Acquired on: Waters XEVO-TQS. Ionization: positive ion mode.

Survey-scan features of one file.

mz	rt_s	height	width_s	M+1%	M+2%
279.302	81	2.4e7	134	-	-
279.050	87	2.9e7	136	-	-
278.798	93	2.5e7	136	-	-
279.176	95	2.7e7	132	24	-
279.113	95	2.7e7	140	-	-
278.861	95	2.6e7	134	-	-
278.672	113	2.7e7	114	-	-
279.239	115	2.7e7	136	-	-
278.924	119	2.7e7	132	-	-
278.987	119	2.6e7	134	-	-
458.323	157	1.3e8	493	-	-
458.008	159	1.3e8	477	-	-
458.134	159	1.3e8	483	-	-
458.071	159	1.3e8	477	-	-
458.197	159	1.3e8	491	-	-
458.575	159	1.3e8	475	-	-
458.260	159	1.3e8	493	-	-
458.386	159	1.3e8	491	-	-
458.449	159	1.3e8	493	-	-
458.512	159	1.3e8	491	-	-
457.945	167	1.3e8	469	-	-
457.882	167	1.3e8	453	-	-
458.638	169	1.3e8	459	-	-
486.425	169	1.3e8	331	-	-
457.819	173	1.3e8	423	-	-
486.299	173	1.3e8	333	-	-
486.362	173	1.3e8	333	-	-
486.173	173	1.3e8	331	-	-
486.488	175	1.3e8	331	-	-
486.110	175	1.3e8	331	-	-
486.551	177	1.3e8	327	-	-
486.614	177	1.3e8	323	-	-
486.236	177	1.3e8	333	-	-
485.984	177	1.3e8	323	-	-
486.047	177	1.3e8	323	-	-
458.701	186	1.3e8	357	-	-
458.764	186	1.3e8	313	-	-
486.677	186	1.3e8	301	-	-
485.921	186	1.3e8	317	-	-
485.858	188	1.3e8	305	-	-
457.756	190	1.3e8	313	-	-
458.827	194	1.3e8	279	-	-
486.677	194	1.3e8	301	-	-
486.740	194	1.3e8	291	-	-
459.394	200	1.3e8	273	-	-
303.816	202	1.3e8	580	-	-
485.795	204	1.3e8	279	-	-
486.803	206	1.3e8	271	-	-
459.268	208	1.3e8	271	-	-
458.890	208	1.3e8	267	-	-
459.205	208	1.3e8	271	-	-
458.953	208	1.3e8	263	-	-
459.331	208	1.3e8	271	-	-
459.520	208	1.3e8	265	-	-
245.082	208	4.6e7	8	-	-
245.146	208	4.2e7	8	-	-
245.209	208	4.1e7	8	-	-
245.019	208	4.1e7	8	-	-
245.272	208	3.9e7	10	-	-
244.830	208	3.9e7	8	-	-
244.956	208	3.9e7	8	-	-
244.893	208	3.7e7	10	-	-
244.767	208	3.5e7	10	-	-
244.704	208	3.5e7	8	-	-
245.335	208	3.3e7	10	-	-
244.641	208	3.1e7	10	-	-
244.578	208	2.5e7	10	-	-
361.664	210	1.3e8	503	-	-
459.016	212	1.3e8	265	-	-
459.079	212	1.3e8	265	-	-
459.142	212	1.3e8	265	-	-
333.685	212	1.3e8	533	-	-
459.457	212	1.3e8	267	-	-
459.583	212	1.3e8	263	-	-
303.753	214	1.3e8	558	-	-
487.433	216	1.3e8	239	-	-
486.929	218	1.3e8	239	-	-
486.992	218	1.3e8	239	-	-
487.055	218	1.3e8	239	-	-
487.118	218	1.3e8	239	-	-
487.181	218	1.3e8	241	-	-
487.244	218	1.3e8	239	-	-
487.307	218	1.3e8	239	-	-
486.866	218	1.3e8	247	-	-
487.370	218	1.3e8	241	-	-
487.496	218	1.3e8	241	-	-
487.559	218	1.3e8	239	-	-
459.646	218	1.3e8	251	-	-
304.572	220	1.3e8	527	-	-
333.748	224	1.3e8	447	-	-
303.690	224	1.3e8	523	-	-
457.693	226	1.3e8	261	-	-
361.727	228	1.3e8	397	-	-
487.622	234	1.3e8	233	-	-
304.635	234	1.3e8	423	-	-
333.811	236	1.3e8	391	-	-
487.685	236	1.3e8	221	-	-
334.252	238	1.3e8	253	-	-
459.709	238	1.3e8	221	-	-
334.441	240	1.3e8	249	-	-
334.126	240	1.3e8	249	-	-
333.874	240	1.3e8	353	-	-
334.315	240	1.3e8	253	-	-
304.698	240	1.3e8	369	-	-
361.790	242	1.3e8	257	-	-
334.504	242	1.3e8	245	-	-
334.378	242	1.3e8	253	-	-
334.189	242	1.3e8	255	-	-
334.063	242	1.3e8	249	-	-
334.000	242	1.3e8	249	-	-
333.937	242	1.3e8	251	-	-
361.853	244	1.3e8	229	-	-
488.000	244	5.1e7	221	-	-
485.732	248	1.3e8	239	-	-
305.328	250	1.3e8	237	-	-
305.202	250	1.3e8	239	-	-
305.139	250	1.3e8	237	-	-
488.063	250	5.2e7	156	95	-
305.391	252	1.3e8	233	-	-
305.265	252	1.3e8	235	-	-
487.748	252	1.3e8	118	38	-
487.811	252	1.0e8	118	-	-
487.874	252	6.7e7	142	76	-
487.937	252	5.7e7	219	88	-
488.126	252	5.2e7	156	86	-
488.189	252	5.2e7	138	73	-
488.504	252	5.1e7	215	-	-
304.824	254	1.3e8	237	-	-
304.761	254	1.3e8	241	-	-
459.772	254	1.3e8	201	52	-
459.835	254	1.0e8	106	69	-
459.898	254	8.6e7	108	84	-
460.529	254	7.8e7	213	-	-
459.961	254	7.4e7	108	-	-
460.591	254	6.9e7	215	-	-
460.024	254	6.9e7	140	-	-
460.213	254	6.8e7	116	-	-
460.087	254	6.8e7	114	-	-
460.150	254	6.5e7	124	92	-
305.454	256	1.3e8	231	-	-
304.950	256	1.3e8	231	-	-
304.887	256	1.3e8	233	-	-
305.076	256	1.3e8	237	-	-
305.013	256	1.3e8	233	-	-
460.465	256	7.8e7	211	-	-
430.410	256	2.4e7	197	-	-
334.567	258	1.3e8	227	-	-
430.284	258	2.4e7	193	-	-
361.916	260	1.3e8	219	-	-
362.294	260	1.3e8	215	-	-
486.929	260	1.3e8	239	-	-
402.370	260	4.7e7	191	-	-
402.307	260	4.6e7	195	-	-
402.496	260	4.6e7	187	-	-
402.244	260	4.5e7	191	46	-
402.055	260	4.5e7	195	-	-
401.992	260	4.5e7	191	-	-
402.433	260	4.4e7	191	-	-
402.118	260	4.4e7	195	79	-
402.559	260	4.1e7	193	-	-
401.866	260	3.9e7	197	-	-
401.803	260	3.5e7	191	-	-
401.740	260	3.0e7	191	-	-
245.019	260	2.7e7	8	-	-
244.956	260	2.6e7	8	-	-
402.685	260	2.6e7	184	-	-
245.082	260	2.5e7	8	-	-
362.231	262	1.3e8	215	-	-
486.992	262	1.3e8	239	-	-
487.055	262	1.3e8	239	-	-
487.118	262	1.3e8	239	-	-
487.181	262	1.3e8	241	-	-
487.244	262	1.3e8	239	-	-
487.307	262	1.3e8	239	36	-
486.866	262	1.3e8	247	-	-
487.370	262	1.3e8	241	-	-
487.433	262	1.3e8	239	-	-
487.496	262	1.3e8	241	-	-
487.559	262	1.3e8	239	-	-
459.646	264	1.3e8	251	-	-
485.669	264	9.1e7	108	-	-
362.420	266	1.3e8	215	-	-
361.979	266	1.3e8	213	-	-
362.357	266	1.3e8	215	-	-
362.042	266	1.3e8	213	-	-
362.168	266	1.3e8	215	-	-
362.105	266	1.3e8	215	-	-
331.606	266	1.3e8	570	-	-
362.483	268	1.3e8	213	-	-
457.630	268	7.1e7	96	-	-
305.517	270	1.3e8	215	-	-
487.622	272	1.3e8	233	-	-
402.181	272	4.4e7	193	-	-
401.929	272	4.1e7	195	-	-
362.546	276	1.3e8	205	-	-
331.606	276	1.3e8	570	-	-
459.709	276	1.3e8	221	-	-
388.507	276	7.8e7	180	-	-
244.515	278	1.3e8	12	-	-
244.578	278	1.3e8	16	-	-
